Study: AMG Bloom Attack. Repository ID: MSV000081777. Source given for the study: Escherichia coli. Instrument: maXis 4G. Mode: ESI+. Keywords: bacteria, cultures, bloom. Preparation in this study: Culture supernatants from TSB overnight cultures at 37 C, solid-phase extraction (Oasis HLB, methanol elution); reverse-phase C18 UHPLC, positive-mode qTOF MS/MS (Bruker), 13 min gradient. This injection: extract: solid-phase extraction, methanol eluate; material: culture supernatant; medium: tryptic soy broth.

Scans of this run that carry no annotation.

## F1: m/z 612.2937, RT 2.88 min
174.0490   100
287.1223   73
199.1249   32
344.1472   29
245.0945   26
259.1299   24
171.1312   20
230.0906   18
227.0814   18
120.0695   16

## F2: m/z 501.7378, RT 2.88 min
229.1318   100
86.0879   51
213.1391   42
136.0625   41
383.1919   40
185.1461   39
120.0686   36
217.1115   34
245.1040   21
127.0736   16

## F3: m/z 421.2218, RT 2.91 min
207.1017   100
151.1144   67
215.1276   65
179.1074   13
208.1055   10
152.1172   5
216.1304   4
169.1234   3
136.0917   2
95.0543   2

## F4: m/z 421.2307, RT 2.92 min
207.1061   100
215.1322   77
151.1178   43
208.1085   11
216.1351   8
179.1118   7
152.1205   5
169.1291   3
116.0663   1
421.2275   1

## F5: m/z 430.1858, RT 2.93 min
229.1470   100
174.0519   36
299.0954   24
202.0466   14
230.1505   14
271.1037   8
180.0986   6
183.1445   5
382.1859   4
104.0482   4

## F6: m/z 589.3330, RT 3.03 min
326.2062   100
184.0742   40
264.1330   40
229.1542   37
236.1390   35
151.0489   29
327.2113   19
319.1456   16
219.1120   15
347.1378   15

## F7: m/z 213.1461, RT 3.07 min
213.1455   100
185.1659   3
210.1059   2
155.0599   2
178.0810   2
170.1921   2
189.0407   1
100.0731   1
135.1075   1
184.1497   1

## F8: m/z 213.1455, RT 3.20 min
213.1457   100
201.0938   4
149.9411   3
114.0897   3
127.0664   3
185.1607   3
169.0719   3
84.9586   3
124.0919   2
141.0722   2

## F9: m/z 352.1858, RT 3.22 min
235.1069   100
352.1881   58
179.1172   56
123.0541   14
236.1100   11
180.1195   7
194.1129   5
207.1154   4
307.1990   3
137.1094   3

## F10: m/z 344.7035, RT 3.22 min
249.1600   100
221.1628   30
153.0993   18
110.0722   16
244.1324   16
227.1093   16
130.0500   11
209.1441   11
179.1200   10
147.0773   9

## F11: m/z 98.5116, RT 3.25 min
87.0032   100
96.0095   67
78.0008   15
88.0348   13
90.9272   10
86.0031   4

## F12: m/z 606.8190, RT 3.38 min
230.1151   100
136.0748   59
344.1779   33
154.1230   27
365.2190   24
217.1333   22
155.0806   17
455.2602   16
337.2203   16
583.3212   15

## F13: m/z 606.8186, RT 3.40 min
230.1130   100
136.0759   50
344.1831   32
154.1214   22
365.2198   21
583.3311   20
472.2446   15
594.3306   14
120.0789   14
584.3220   12

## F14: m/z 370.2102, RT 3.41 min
273.1343   100
301.1289   86
229.1552   73
178.0600   47
206.0557   34
183.1490   17
274.1389   17
86.0959   17
302.1322   15
211.1450   11

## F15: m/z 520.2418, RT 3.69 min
520.2447   100
463.6984   71
86.0985   21
464.7082   13
333.1543   12
464.1956   11
336.1480   10
249.1184   9
136.0731   9
249.1575   9

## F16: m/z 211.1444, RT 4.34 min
211.1466   100
183.1532   12
154.0696   11
98.0583   6
114.0878   6
167.1504   5
164.0793   4
114.9568   4
133.9806   4
86.1005   4

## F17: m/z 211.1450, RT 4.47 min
211.1462   100
86.0969   27
154.0732   9
114.0942   8
98.0624   8
183.1395   5
138.1307   3
187.0992   3
127.0914   2
130.0853   2

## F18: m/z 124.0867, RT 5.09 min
124.0846   100
106.0726   32
105.0704   17
104.0623   14
95.0621   10
116.9720   8
115.9619   6
102.9660   6

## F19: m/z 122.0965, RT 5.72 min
105.0703   100
122.0940   71
106.0782   16
79.0545   16
116.9802   8
114.9789   7
106.9258   4

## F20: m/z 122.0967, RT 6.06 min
105.0706   100
122.0957   50

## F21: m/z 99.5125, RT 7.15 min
97.0100   100
88.0054   24
78.9968   3

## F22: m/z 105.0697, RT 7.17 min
105.0693   100
77.0405   15

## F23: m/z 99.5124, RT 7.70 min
97.0096   100
76.9348   14
88.0053   13

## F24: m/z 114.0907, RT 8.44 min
114.0933   100
99.0058   14
109.0159   14
100.0025   13
111.0135   12
108.0082   11
92.9473   7
110.9572   7

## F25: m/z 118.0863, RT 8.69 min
118.0858   100
94.9434   27

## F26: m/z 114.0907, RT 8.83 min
114.0930   100
91.0022   12
96.0815   12
79.0553   9
74.9383   7
108.0093   4

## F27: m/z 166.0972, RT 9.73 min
124.0881   100
166.1006   66
120.0838   38
123.0990   16
125.0684   9
84.0388   8
148.0902   7
124.0002   7
122.9583   6
137.0719   6

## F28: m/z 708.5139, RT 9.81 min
663.4590   100
495.2667   82
439.2031   43
664.4648   39
327.0797   27
496.2737   24
607.3920   22
383.1434   22
440.2089   17
551.3298   13

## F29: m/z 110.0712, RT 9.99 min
110.0713   100
106.0137   9

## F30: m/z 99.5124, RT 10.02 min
97.0098   100
88.0050   23
98.0080   11
78.9994   5
87.0037   5
96.0079   4
89.0017   3
87.9743   2
90.9466   2
92.9470   2
